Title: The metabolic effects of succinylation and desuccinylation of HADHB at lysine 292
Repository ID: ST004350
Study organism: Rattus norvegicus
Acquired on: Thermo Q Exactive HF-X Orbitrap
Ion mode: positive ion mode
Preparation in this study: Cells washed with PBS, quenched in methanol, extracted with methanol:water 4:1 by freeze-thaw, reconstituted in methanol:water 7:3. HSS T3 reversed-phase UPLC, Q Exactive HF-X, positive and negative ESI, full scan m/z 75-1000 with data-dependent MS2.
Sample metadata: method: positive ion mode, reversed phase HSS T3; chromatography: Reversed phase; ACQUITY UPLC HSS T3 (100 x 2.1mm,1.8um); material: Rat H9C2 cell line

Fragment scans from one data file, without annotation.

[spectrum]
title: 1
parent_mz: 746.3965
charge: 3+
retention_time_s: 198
mz         I(rel)
---------------------
155.0802   78
169.0966   37
185.0935   54
199.1072   50
200.1397   43
213.0880   100
226.1550   74
227.1044   66
228.1367   39
301.0330   47

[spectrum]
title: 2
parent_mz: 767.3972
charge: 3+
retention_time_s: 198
mz         I(rel)
---------------------
169.0966   38
186.0859   69
213.0884   81
226.1195   78
226.1558   41
228.1330   30
261.1277   100
301.0498   40
427.1872   34
852.4371   31

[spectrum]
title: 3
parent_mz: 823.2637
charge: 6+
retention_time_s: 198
mz         I(rel)
---------------------
356.3313   58
377.6170   63
428.0416   48
474.1680   60
654.1150   56
888.4600   74
922.7097   69
980.5355   100
1012.4763  62
4088.2124  75

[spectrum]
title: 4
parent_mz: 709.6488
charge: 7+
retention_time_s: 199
mz         I(rel)
---------------------
344.1265   100
355.1644   58
415.1632   53
442.2265   57
544.2048   44
585.2442   75
656.3656   43
769.3812   43
787.3296   43
831.4070   61

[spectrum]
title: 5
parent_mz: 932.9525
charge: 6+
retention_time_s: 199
mz         I(rel)
---------------------
396.1629   39
687.8545   33
755.8845   44
756.3979   37
796.3955   33
924.4271   36
934.4651   100
975.4792   38
1235.1549  39
1725.7069  34

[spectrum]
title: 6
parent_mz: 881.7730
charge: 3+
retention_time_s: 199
mz         I(rel)
---------------------
183.0776   25
217.0086   29
231.0425   100
232.0452   32
235.0202   32
240.0991   42
274.0848   35
387.1668   26
590.2130   27
618.2003   34

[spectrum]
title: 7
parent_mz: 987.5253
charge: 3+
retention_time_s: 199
mz         I(rel)
---------------------
213.0853   62
226.1193   54
227.1008   47
266.1509   100
280.1661   53
301.0106   51
963.8428   61
1312.1593  61
1312.6697  65
1396.2037  41

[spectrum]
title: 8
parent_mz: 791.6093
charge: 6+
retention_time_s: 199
mz         I(rel)
---------------------
337.1878   51
342.1676   60
343.1686   100
723.8760   53
778.4178   48
973.2916   51
1251.9607  52
2658.4043  54
2891.4907  48
3379.0681  51

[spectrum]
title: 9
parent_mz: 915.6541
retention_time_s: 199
mz         I(rel)
---------------------
429.9589   39
563.2670   42
575.8293   43
619.7727   44
792.9086   45
800.9021   56
857.4554   100
857.9409   62
894.4316   59

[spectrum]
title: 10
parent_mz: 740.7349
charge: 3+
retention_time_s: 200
mz         I(rel)
---------------------
155.0810   71
169.0967   65
185.0908   44
199.1072   42
200.1397   42
213.0893   100
226.1193   45
226.1564   61
227.1044   51
240.1350   37

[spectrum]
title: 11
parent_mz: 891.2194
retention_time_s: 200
mz         I(rel)
---------------------
412.1736   100
754.3698   76

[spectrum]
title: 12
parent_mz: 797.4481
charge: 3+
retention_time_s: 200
mz         I(rel)
---------------------
167.1172   36
169.0966   33
169.1344   100
197.1283   84
212.1036   33
226.1555   91
245.1292   36
272.1620   77
308.1246   68
853.4800   39

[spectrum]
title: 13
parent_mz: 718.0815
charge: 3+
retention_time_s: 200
mz         I(rel)
---------------------
155.0811   36
169.1344   43
183.1482   53
199.1072   44
212.1031   100
213.0886   38
226.1564   59
227.1036   51
240.1350   46
967.6120   38

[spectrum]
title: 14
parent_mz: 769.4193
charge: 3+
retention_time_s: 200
mz         I(rel)
---------------------
167.0824   23
169.0966   37
183.1491   30
187.0718   25
199.1072   27
213.0878   100
226.1193   37
226.1548   95
301.0498   30
812.4117   24

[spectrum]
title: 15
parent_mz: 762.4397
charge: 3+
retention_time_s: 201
mz         I(rel)
---------------------
183.1491   38
199.1072   45
212.1028   100
231.0421   34
298.0555   46
301.0330   35
302.1349   34
325.1880   31
1024.6195  46
1052.6075  38

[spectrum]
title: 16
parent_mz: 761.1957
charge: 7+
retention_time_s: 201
mz         I(rel)
---------------------
427.0925   20
471.2553   14
473.1175   100
527.1320   47
602.1530   15
711.5538   15
939.5455   15
964.6786   14
1051.2892  14
1052.6078  38

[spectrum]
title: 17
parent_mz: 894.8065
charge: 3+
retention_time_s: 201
mz         I(rel)
---------------------
198.1246   30
201.0883   38
213.0886   31
226.1193   100
226.1558   31
240.0991   37
240.1351   35
254.1505   31
301.0442   82
323.1704   32

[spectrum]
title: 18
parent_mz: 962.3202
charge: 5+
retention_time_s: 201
mz         I(rel)
---------------------
340.1922   100
380.1902   95
461.2161   88
781.4106   79
1498.2539  80
2228.8096  88

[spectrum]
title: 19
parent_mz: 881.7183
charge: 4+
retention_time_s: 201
mz         I(rel)
---------------------
249.0990   93
260.1438   69
267.1091   71
274.1239   78
283.1396   77
301.0498   79
324.1456   87
342.1540   77
590.2148   84
618.2021   100

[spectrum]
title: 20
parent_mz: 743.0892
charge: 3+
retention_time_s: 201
mz         I(rel)
---------------------
169.1339   22
183.1487   76
187.0715   73
199.1071   79
205.0804   19
209.0919   19
211.1441   60
227.1040   85
302.1340   100
324.2259   30

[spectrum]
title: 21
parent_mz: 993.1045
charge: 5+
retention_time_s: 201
mz         I(rel)
---------------------
449.9843   65
843.4517   70
1081.8730  73
1320.7222  84
1404.7552  100
1405.2075  69
2065.1377  70
2505.9385  68
3292.4197  70
3437.3774  68

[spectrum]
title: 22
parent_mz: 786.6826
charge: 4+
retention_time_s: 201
mz         I(rel)
---------------------
226.1560   16
243.0867   15
244.0946   14
257.1037   33
348.0727   100
349.0710   14
422.0772   40
438.0935   18
439.1016   18
470.0505   22

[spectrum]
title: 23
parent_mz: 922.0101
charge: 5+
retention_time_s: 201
mz         I(rel)
---------------------
405.8602   70
445.6808   74
555.3017   72
822.3965   77
1071.4816  88
1072.1219  95
1273.1010  81
2003.6791  100

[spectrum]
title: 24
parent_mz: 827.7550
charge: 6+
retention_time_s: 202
mz         I(rel)
---------------------
344.1329   53
355.1572   42
460.2182   36
525.3049   43
658.3377   100
829.4034   70
830.9183   49
935.9695   36
1072.5366  37
1073.5554  40

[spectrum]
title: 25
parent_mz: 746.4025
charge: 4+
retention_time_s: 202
mz         I(rel)
---------------------
212.1036   21
213.0881   100
226.1193   23
226.1558   44
227.1044   48
228.1330   32
298.1385   22
301.0442   24
326.1660   18
815.9282   18

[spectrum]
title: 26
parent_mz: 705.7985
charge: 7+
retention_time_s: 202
mz         I(rel)
---------------------
368.2325   34
569.2555   38
640.3461   27
707.3785   100
886.3600   34
887.9485   42
888.4600   38
976.5267   33
1017.5793  62
3584.9695  27

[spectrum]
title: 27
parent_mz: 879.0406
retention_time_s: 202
mz         I(rel)
---------------------
504.1613   45
522.1270   27
589.2156   64
603.2331   33
617.2133   100
678.2536   30
688.2807   28
716.2635   79
765.8881   31
805.3243   41

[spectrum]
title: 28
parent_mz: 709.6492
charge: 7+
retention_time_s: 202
mz         I(rel)
---------------------
344.1260   69
355.1644   45
442.2265   68
514.2634   38
544.2048   49
585.2528   100
656.3656   45
773.8913   38
830.8926   80
1042.4896  38

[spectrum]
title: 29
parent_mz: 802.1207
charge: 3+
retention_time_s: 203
mz         I(rel)
---------------------
169.0965   30
169.1344   100
195.1115   24
197.1288   72
226.1557   57
245.1296   26
286.1759   46
308.1250   49
365.2166   38
867.4942   25

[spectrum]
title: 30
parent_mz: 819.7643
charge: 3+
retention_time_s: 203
mz         I(rel)
---------------------
169.0612   25
185.0936   38
186.0867   84
199.1072   24
200.1397   30
213.0885   100
226.1192   45
227.1044   24
228.1367   26
254.1505   29

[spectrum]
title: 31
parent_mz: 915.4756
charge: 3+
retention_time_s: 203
mz         I(rel)
---------------------
195.1118   46
212.1401   36
213.0853   35
226.1193   83
240.1351   55
301.0442   83
323.9953   34
886.5299   100
887.5225   38
997.0231   34

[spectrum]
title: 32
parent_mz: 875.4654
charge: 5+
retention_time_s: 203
mz         I(rel)
---------------------
301.0218   77
301.0555   53
970.0077   100
970.4944   69
971.0139   63
1075.0674  48
1075.5596  47
1339.7317  45
1340.7324  42
1786.7697  43

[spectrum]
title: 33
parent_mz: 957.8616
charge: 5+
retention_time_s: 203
mz         I(rel)
---------------------
354.1749   71
380.1902   48
427.1873   42
451.2267   41
503.3844   44
792.4056   100
797.3615   48
1074.5378  74
1330.6188  45
2014.0211  48

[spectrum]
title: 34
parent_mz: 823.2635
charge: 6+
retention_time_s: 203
mz         I(rel)
---------------------
358.2234   73
585.8522   82
985.5316   100
1169.9589  85
1230.6935  95
3763.0049  93
4721.3442  92

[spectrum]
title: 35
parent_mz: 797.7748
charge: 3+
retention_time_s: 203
mz         I(rel)
---------------------
167.0821   17
169.1337   26
212.1035   100
214.1171   21
226.1558   24
260.1623   23
272.1607   18
308.1253   16
325.1877   44
471.2556   58

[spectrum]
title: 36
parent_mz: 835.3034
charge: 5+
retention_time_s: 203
mz         I(rel)
---------------------
324.1455   74
342.1540   63
358.1724   76
373.1898   62
426.2125   70
444.2296   100
745.3761   77
755.8845   65
756.3768   95
797.3855   67

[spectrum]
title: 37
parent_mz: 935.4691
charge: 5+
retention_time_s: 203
mz         I(rel)
---------------------
324.1456   54
358.1725   37
444.2400   42
731.3556   45
736.1135   49
930.1867   39
935.4778   100
1207.6626  39
1225.6110  37
3433.7026  42

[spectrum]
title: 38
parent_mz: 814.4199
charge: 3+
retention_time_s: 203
mz         I(rel)
---------------------
169.1344   58
185.0935   53
195.1118   61
197.1285   65
199.1072   62
213.0853   72
226.1193   100
226.1558   79
235.1178   52
301.0498   83

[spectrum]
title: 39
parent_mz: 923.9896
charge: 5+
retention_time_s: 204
mz         I(rel)
---------------------
329.1457   50
337.1878   100
355.1572   63
555.2455   59
740.5933   51
857.4554   56
905.4443   59
1109.5139  65
2485.1948  58
4377.1113  63

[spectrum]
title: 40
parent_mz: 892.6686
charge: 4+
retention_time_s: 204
mz         I(rel)
---------------------
266.1510   46
301.0443   100
311.1728   53
337.1878   69
346.1289   71
417.1591   76
928.5139   41
1013.0645  36
1913.7213  36
2000.9858  36

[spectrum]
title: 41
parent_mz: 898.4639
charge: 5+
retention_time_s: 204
mz         I(rel)
---------------------
308.1253   54
337.1878   45
783.9257   28
898.4654   57
1114.1304  30
1205.1885  70
1205.6827  83
1206.1708  100
1206.6720  26
4081.7659  26

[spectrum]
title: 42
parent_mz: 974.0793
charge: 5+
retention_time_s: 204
mz         I(rel)
---------------------
458.3058   100
1080.1179  85

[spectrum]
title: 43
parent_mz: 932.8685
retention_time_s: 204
mz         I(rel)
---------------------
426.2134   70
444.2296   100
501.2812   45
543.3052   56
608.3069   58
608.8223   45
745.3787   61
755.8852   57
756.1367   83
756.3814   83

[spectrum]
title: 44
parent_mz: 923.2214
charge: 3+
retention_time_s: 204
mz         I(rel)
---------------------
195.1118   45
197.1285   43
199.1102   59
226.1193   69
226.1558   84
227.1044   61
240.1351   84
254.1505   35
301.0442   100
1090.5194  32

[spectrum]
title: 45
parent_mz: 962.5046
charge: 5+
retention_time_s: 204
mz         I(rel)
---------------------
528.2772   35
962.4951   100
964.4856   37
992.5100   43
1114.5298  52
1866.7910  40

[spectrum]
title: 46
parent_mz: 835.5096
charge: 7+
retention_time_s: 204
mz         I(rel)
---------------------
426.2125   71
444.2299   100
543.2928   89
608.3066   94
745.3979   75
756.3755   69
796.3713   88
797.3855   79
858.4535   68
897.4543   64

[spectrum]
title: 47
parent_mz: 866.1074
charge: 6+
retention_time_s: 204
mz         I(rel)
---------------------
432.0143   73
471.3981   86
486.0242   79
895.1786   89
902.4684   82
2482.6697  100
3767.7175  81

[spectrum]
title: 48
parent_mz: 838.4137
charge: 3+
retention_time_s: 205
mz         I(rel)
---------------------
212.1030   49
229.0822   50
231.0613   53
344.1110   100
415.1442   80
472.1672   94
892.4648   33
949.4980   47
949.9927   57
1049.5436  32

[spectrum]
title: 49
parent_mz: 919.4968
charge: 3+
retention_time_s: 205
mz         I(rel)
---------------------
197.1285   45
201.1251   100
213.0886   42
226.1558   39
229.1201   32
235.1178   39
240.1351   37
254.1505   28
301.0442   40
344.1465   44

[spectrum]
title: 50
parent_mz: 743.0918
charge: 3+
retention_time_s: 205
mz         I(rel)
---------------------
155.0811   49
183.1493   94
187.0713   60
199.1068   95
211.1440   65
213.0886   46
226.1193   43
226.1558   45
227.1003   93
302.1349   100

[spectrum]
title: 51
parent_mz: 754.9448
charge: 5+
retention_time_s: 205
mz         I(rel)
---------------------
309.1556   39
316.1645   56
325.1881   43
329.1522   58
456.2274   23
497.2332   100
542.2883   24
854.4982   27
967.5837   59
968.5823   25

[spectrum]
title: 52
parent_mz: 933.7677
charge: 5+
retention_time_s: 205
mz         I(rel)
---------------------
324.1470   72
342.1524   78
358.1707   63
373.1899   75
426.2154   82
444.2287   100
543.3027   62
745.3785   65
756.3798   100
858.4633   55

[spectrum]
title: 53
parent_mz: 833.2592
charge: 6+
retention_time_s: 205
mz         I(rel)
---------------------
355.0710   100
813.4321   60
851.4495   56
870.1002   60
896.4451   59
1041.4786  60
1252.7218  53
1258.1178  57
3225.7144  64
3723.4238  56

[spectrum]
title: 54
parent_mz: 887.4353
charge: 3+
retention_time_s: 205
mz         I(rel)
---------------------
186.1250   54
195.1118   41
197.1285   35
199.1069   52
226.1192   81
226.1562   63
227.1041   73
235.1178   33
240.1348   100
258.1064   33

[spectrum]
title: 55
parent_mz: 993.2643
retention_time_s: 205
mz         I(rel)
---------------------
568.2799   62
727.3802   65
731.1221   59
735.3636   81
753.3921   64
760.3887   100
760.6364   71
796.3955   77
797.3856   62
827.4324   70

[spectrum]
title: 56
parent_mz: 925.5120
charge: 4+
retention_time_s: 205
mz         I(rel)
---------------------
254.1157   57
258.1064   64
284.1241   58
297.1572   100
301.0218   56
301.0498   60
311.1728   79
323.1705   49
355.1644   61
471.2553   58

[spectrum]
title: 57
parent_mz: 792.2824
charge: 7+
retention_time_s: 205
mz         I(rel)
---------------------
426.2125   74
444.2299   100
528.2772   57
543.2928   96
608.3067   74
723.3326   60
756.1299   68
858.4536   74
882.4636   55
1118.5347  85

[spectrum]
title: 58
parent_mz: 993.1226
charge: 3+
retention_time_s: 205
mz         I(rel)
---------------------
226.1194   78
231.1250   61
235.1185   100
237.1315   52
240.1358   100
254.1505   57
274.1238   55
285.1345   58
301.0330   52
324.1456   66

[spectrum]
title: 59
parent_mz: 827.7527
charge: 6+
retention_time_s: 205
mz         I(rel)
---------------------
412.2186   35
498.2231   38
525.3049   50
544.2048   50
658.3377   100
769.8856   30
831.4070   38
858.4536   38
957.5139   32
1072.5366  47

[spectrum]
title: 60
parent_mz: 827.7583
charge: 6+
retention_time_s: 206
mz         I(rel)
---------------------
344.1329   67
384.1845   88
472.2343   72
525.3049   66
597.2971   75
658.3558   100
681.5269   64
712.3696   64
937.4775   65
4915.5449  71

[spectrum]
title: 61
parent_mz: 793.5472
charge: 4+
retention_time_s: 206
mz         I(rel)
---------------------
226.1194   63
227.1017   47
231.1250   70
235.1178   100
240.1345   93
254.1505   48
285.1319   46
324.1458   48
342.1524   48
444.2265   53

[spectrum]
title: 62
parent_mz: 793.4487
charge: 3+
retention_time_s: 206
mz         I(rel)
---------------------
169.0960   68
169.1340   75
173.1280   100
186.0868   65
186.1246   99
197.1278   72
201.1247   53
231.1249   57
235.1176   80
240.1344   81

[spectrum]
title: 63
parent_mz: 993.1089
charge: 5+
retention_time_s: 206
mz         I(rel)
---------------------
342.1540   90
373.1898   65
396.2221   79
444.2299   69
550.2789   64
731.3768   73
760.3887   100
874.4420   79
1184.6154  64
1395.7000  70

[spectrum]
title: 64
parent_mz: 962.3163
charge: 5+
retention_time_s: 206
mz         I(rel)
---------------------
356.1148   95
380.1902   93
398.1852   81
507.9990   86
583.0008   77
891.4526   92
956.4969   100
978.8896   93
992.4764   100

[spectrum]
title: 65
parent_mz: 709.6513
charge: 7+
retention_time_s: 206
mz         I(rel)
---------------------
344.1260   100
355.1572   69
369.1825   52
415.1632   58
424.2171   65
544.2048   64
585.2590   90
635.3312   49
656.3476   61
831.4070   65

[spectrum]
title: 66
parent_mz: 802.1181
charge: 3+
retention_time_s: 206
mz         I(rel)
---------------------
169.0966   26
169.1344   100
195.1122   37
197.1284   67
226.1556   71
286.1744   51
294.1827   24
308.1245   48
365.2187   34
867.4884   24

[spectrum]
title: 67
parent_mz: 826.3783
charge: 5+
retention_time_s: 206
mz         I(rel)
---------------------
285.1552   21
295.1373   57
297.1572   23
311.1728   32
313.1494   48
356.1941   36
366.1783   66
384.1847   100
455.2248   22
552.2798   36

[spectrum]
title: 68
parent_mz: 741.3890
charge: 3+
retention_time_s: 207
mz         I(rel)
---------------------
155.0809   85
173.0914   57
187.1075   39
199.1074   49
212.1034   55
213.0849   52
226.1556   100
227.1006   48
284.1241   36
1225.6567  39

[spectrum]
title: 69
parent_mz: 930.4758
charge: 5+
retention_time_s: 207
mz         I(rel)
---------------------
337.1878   83
444.2199   87
1065.5200  79
1104.4924  83
1210.9130  79
1246.6515  100
1247.6444  100
1247.9756  86
1379.2229  91
3191.5703  77

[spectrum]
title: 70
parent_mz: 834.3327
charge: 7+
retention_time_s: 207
mz         I(rel)
---------------------
426.2128   64
444.2288   100
520.2454   43
543.2982   53
608.3238   62
646.3186   41
745.3777   57
756.3765   55
858.4630   56
1220.5638  44

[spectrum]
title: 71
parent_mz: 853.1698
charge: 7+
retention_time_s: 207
mz         I(rel)
---------------------
404.2063   50
552.3356   100
571.2876   54
652.3049   54
665.3381   57
840.4357   51
933.4233   56
1070.5033  61
1134.5677  55
1335.1636  60

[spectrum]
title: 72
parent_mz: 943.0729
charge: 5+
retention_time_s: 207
mz         I(rel)
---------------------
353.1468   83
441.2398   100
561.2632   66
614.3264   68
732.3971   78
755.8845   68
1221.5219  82
1225.6110  69
1506.6940  80
1714.5258  71

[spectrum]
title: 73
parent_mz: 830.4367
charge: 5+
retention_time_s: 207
mz         I(rel)
---------------------
285.2638   31
301.0274   100
326.1724   40
378.2242   32
695.4897   30
812.4368   35
813.4072   34
830.4300   68
2287.6714  31
2887.3225  35

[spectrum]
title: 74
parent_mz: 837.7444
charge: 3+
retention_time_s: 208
mz         I(rel)
---------------------
212.1036   51
229.0822   47
231.0611   55
344.1057   100
415.1451   70
472.1693   82
892.4579   37
949.4923   55
949.9919   51
985.0016   34

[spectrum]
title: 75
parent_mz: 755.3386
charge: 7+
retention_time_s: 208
mz         I(rel)
---------------------
373.1898   72
426.2125   79
444.2299   100
543.2928   91
700.3588   61
707.3547   94
796.3713   59
958.5006   59
959.5208   57
1220.5598  87

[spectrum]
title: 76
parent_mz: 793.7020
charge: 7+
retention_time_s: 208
mz         I(rel)
---------------------
426.2132   76
444.2302   100
520.2491   43
543.2927   46
608.3065   42
745.3746   60
755.8843   44
924.4268   45
1107.5325  43
1286.6379  47

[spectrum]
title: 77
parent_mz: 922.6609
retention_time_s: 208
mz         I(rel)
---------------------
497.2338   72
516.2850   100

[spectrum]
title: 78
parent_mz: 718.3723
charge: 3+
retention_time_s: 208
mz         I(rel)
---------------------
169.0965   86
169.1341   70
187.1077   50
197.1293   50
199.1077   49
213.0893   53
226.1553   100
227.1041   96
240.1350   59
342.1270   61

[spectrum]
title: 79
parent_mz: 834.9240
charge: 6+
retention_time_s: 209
mz         I(rel)
---------------------
358.1708   86
373.1880   67
426.2122   55
444.2270   100
520.2449   49
543.2983   68
608.3243   59
745.3773   65
756.3771   61
858.4587   61

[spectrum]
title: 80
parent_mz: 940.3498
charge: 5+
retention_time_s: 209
mz         I(rel)
---------------------
384.1602   54
796.9024   52
812.4119   47
1014.4504  51
1220.5599  100
1239.5470  53
1286.6177  68
1288.7010  49
1463.6289  51
4143.4854  46

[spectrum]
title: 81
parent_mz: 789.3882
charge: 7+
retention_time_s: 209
mz         I(rel)
---------------------
410.2758   74
441.2000   77
628.3411   61
705.3998   55
950.5231   100
951.5306   67
1168.5853  82
1169.5723  41
1281.6777  56
5349.6660  38

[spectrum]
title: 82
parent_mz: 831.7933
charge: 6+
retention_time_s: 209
mz         I(rel)
---------------------
455.2353   52
491.7800   53
500.3189   79
714.3741   48
800.4400   100
801.4377   47
1049.5715  91
1169.6152  50
1307.7314  49
4822.5444  54

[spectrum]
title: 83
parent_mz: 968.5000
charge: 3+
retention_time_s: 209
mz         I(rel)
---------------------
201.0883   82
226.1193   77
227.1044   82
240.1351   87
269.1262   51
270.1100   53
301.0218   82
398.1681   52
1080.0416  82
1080.5371  100

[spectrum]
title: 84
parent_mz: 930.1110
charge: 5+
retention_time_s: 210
mz         I(rel)
---------------------
337.1878   83
354.1749   77
365.1944   91
705.1786   85
925.4841   88
1185.1409  87
2512.1445  100

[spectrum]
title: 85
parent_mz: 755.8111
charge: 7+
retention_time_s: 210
mz         I(rel)
---------------------
373.1898   76
426.2125   73
444.2299   100
471.2553   62
501.2814   54
608.3228   87
700.3588   52
745.3762   76
824.4510   70
858.4536   77

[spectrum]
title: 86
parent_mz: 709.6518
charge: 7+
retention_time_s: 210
mz         I(rel)
---------------------
344.1260   35
355.1644   26
585.2438   33
606.3305   27
678.8798   35
688.3970   36
699.9014   26
700.4006   100
700.9009   87
701.3945   33

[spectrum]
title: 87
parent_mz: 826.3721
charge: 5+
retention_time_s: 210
mz         I(rel)
---------------------
283.1754   32
295.1384   40
301.0330   57
309.1615   21
311.1728   39
313.1503   46
356.1942   39
366.1778   39
384.1840   100
552.2798   39

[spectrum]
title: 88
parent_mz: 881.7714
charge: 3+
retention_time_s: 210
mz         I(rel)
---------------------
186.0866   79
186.1246   95
195.0882   57
197.1279   100
201.1244   47
231.1247   67
235.1176   94
237.1365   52
240.1348   57
254.1502   48

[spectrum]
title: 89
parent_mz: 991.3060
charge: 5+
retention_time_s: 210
mz         I(rel)
---------------------
342.1513   77
373.1887   61
426.2134   65
444.2278   100
745.3767   59
755.8873   45
756.1358   52
756.3996   79
756.6478   42
756.8898   47

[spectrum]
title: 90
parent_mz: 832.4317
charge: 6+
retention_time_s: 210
mz         I(rel)
---------------------
355.0710   100
481.9550   54
484.2119   57
597.3127   46
608.3068   50
832.4374   88
833.9349   50
1079.7750  68
1086.5101  51
1227.0863  55

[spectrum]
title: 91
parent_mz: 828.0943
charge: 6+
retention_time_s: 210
mz         I(rel)
---------------------
344.1260   77
355.1644   64
356.1942   58
656.3476   60
700.3389   62
786.4056   61
814.1548   73
831.4071   100
898.4943   65
4029.9153  79

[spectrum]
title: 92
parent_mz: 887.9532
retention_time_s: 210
mz         I(rel)
---------------------
426.2126   25
553.2564   24
619.2761   22
708.3251   33
741.3727   23
750.3600   58
781.4105   33
786.4055   32
823.4102   22
887.9498   100

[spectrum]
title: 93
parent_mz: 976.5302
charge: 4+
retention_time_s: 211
mz         I(rel)
---------------------
283.1396   36
301.0274   100
325.1503   38
394.1643   37
520.0838   35
553.3263   35
946.7905   36
3415.6304  36
3817.6130  39

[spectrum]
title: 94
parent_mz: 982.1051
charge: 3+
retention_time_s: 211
mz         I(rel)
---------------------
212.1039   100
229.1290   32
233.1144   22
238.1180   23
269.1272   30
331.1744   32
340.1565   24
554.2496   21
698.3149   28
878.4056   27

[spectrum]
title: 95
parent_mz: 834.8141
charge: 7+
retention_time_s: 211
mz         I(rel)
---------------------
426.2131   92
444.2288   100
520.2483   68
543.2996   67
608.3103   83
731.3787   65
745.3774   77
756.3791   80
796.3616   63
858.4609   85

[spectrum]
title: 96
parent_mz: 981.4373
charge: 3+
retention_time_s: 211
mz         I(rel)
---------------------
212.1033   100
229.1325   34
259.0930   26
269.1269   32
328.1607   22
331.1743   26
340.1652   24
439.2269   25
698.3123   29
878.3994   32

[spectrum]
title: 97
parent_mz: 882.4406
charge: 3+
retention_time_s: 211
mz         I(rel)
---------------------
186.0869   95
186.1248   100
195.0882   57
197.1281   99
201.1248   56
231.1248   76
235.1179   98
237.1364   59
240.1349   62
285.1319   56

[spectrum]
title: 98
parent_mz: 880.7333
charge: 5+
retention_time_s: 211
mz         I(rel)
---------------------
342.1510   61
358.1724   78
426.2135   72
444.2292   100
608.3085   64
745.3751   62
755.8926   60
756.1348   61
756.3792   81
858.4587   59

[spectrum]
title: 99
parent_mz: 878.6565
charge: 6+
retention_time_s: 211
mz         I(rel)
---------------------
426.2031   71
427.1778   100
451.2267   60
966.4823   58
1033.8357  67
1261.6222  79
1605.1981  61
1964.9661  68
3867.2151  61
4196.0913  75

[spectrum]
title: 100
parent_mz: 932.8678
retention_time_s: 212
mz         I(rel)
---------------------
426.2124   76
444.2272   100
543.2977   59
608.3084   64
707.3530   48
731.3806   61
745.3755   74
756.1312   70
756.3961   79
858.4597   55

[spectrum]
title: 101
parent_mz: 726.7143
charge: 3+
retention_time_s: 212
mz         I(rel)
---------------------
161.0924   92
185.0927   23
212.1031   100
213.0876   61
226.1550   44
253.1307   68
274.1767   25
325.1870   28
331.1087   33
967.5847   29

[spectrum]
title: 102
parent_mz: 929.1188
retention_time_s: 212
mz         I(rel)
---------------------
814.3793   88
858.4536   100
895.4662   100

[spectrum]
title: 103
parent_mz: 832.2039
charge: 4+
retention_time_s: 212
mz         I(rel)
---------------------
240.1351   84
256.1280   56
266.1463   42
284.1241   50
299.0580   43
301.0443   100
355.0710   41
481.9550   72
913.5118   40
1751.1501  43

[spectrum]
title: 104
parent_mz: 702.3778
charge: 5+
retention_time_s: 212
mz         I(rel)
---------------------
242.1850   56
251.1501   36
301.0442   46
312.1533   45
397.2571   30
427.1775   100
441.1994   54
527.3193   75
583.3334   37
852.4323   67

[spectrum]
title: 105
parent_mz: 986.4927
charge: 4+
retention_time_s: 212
mz         I(rel)
---------------------
295.1385   50
301.0106   72
301.0555   100
698.3139   50
986.4955   75
1093.5801  46
1807.7905  55
2275.5042  56
2701.2930  48
3194.4756  56

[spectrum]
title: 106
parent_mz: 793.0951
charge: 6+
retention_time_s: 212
mz         I(rel)
---------------------
342.1511   66
358.1712   72
373.1863   72
426.2103   68
444.2276   100
700.3602   61
745.3962   67
756.3747   66
797.3859   55
813.4078   55

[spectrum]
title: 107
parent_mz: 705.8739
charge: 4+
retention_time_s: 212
mz         I(rel)
---------------------
200.1390   21
201.1251   26
213.0880   100
226.1551   40
270.1093   21
309.1253   60
312.1535   20
426.2005   23
728.4343   21
911.4686   20

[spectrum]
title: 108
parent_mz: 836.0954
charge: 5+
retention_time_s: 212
mz         I(rel)
---------------------
324.1468   83
342.1528   82
358.1727   77
373.1875   67
426.2139   75
444.2295   100
520.2471   51
745.3983   54
756.3816   61
858.4630   60

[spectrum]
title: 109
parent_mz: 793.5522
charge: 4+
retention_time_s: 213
mz         I(rel)
---------------------
226.1203   56
227.1030   54
231.1250   70
235.1180   100
237.1354   59
240.1349   89
254.1504   52
285.1313   52
324.1453   58
444.2271   63

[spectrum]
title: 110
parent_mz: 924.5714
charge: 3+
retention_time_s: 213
mz         I(rel)
---------------------
195.1118   26
199.1071   45
201.0883   31
213.0886   41
226.1189   68
226.1551   72
227.1039   55
240.1344   100
254.1114   24
301.0218   32

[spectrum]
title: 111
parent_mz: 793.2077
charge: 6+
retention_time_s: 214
mz         I(rel)
---------------------
342.1513   67
358.1733   85
373.1886   65
426.2135   79
444.2288   100
543.2996   53
608.3110   60
745.3752   65
756.3824   54
858.4601   64

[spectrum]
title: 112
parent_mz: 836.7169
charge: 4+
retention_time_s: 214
mz         I(rel)
---------------------
231.1233   99
235.1184   100
237.1368   65
240.1356   86
270.1077   67
284.1241   67
324.1455   60
426.2028   69
728.4427   71
857.4644   63

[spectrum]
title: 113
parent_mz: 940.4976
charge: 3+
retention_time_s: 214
mz         I(rel)
---------------------
195.0884   37
197.1275   55
201.1251   44
213.0876   100
226.1193   34
226.1547   61
231.1250   43
235.1190   57
237.1354   36
249.0990   37

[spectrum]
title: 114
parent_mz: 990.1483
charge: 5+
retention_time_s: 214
mz         I(rel)
---------------------
342.1498   55
373.1883   57
426.2145   60
444.2282   100
731.6274   67
745.3997   66
755.8875   60
756.1296   88
756.3989   92
780.9012   62

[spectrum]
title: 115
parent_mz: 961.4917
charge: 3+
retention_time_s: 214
mz         I(rel)
---------------------
201.1220   51
213.0853   41
226.1193   100
226.1558   95
235.1178   74
240.1351   42
254.1505   39
301.0274   77
961.5021   71
2135.0698  34

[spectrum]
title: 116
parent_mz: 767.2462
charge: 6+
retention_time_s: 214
mz         I(rel)
---------------------
326.1723   70
355.2003   76
426.2031   100
576.3488   75
643.3835   72
707.9003   77
739.3831   70
911.4996   58
1285.7759  61
1286.7664  62

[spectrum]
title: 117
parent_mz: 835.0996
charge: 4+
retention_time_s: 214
mz         I(rel)
---------------------
231.1249   61
235.1176   100
237.1363   55
240.1345   67
249.0990   51
254.1504   51
274.1257   45
324.1455   43
358.1716   44
444.2279   55

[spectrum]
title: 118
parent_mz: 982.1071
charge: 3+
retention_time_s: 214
mz         I(rel)
---------------------
212.1033   100
229.1313   31
233.1143   21
238.1185   30
267.1465   23
269.1214   30
331.1743   32
698.3138   26
878.4103   39
1138.5162  22
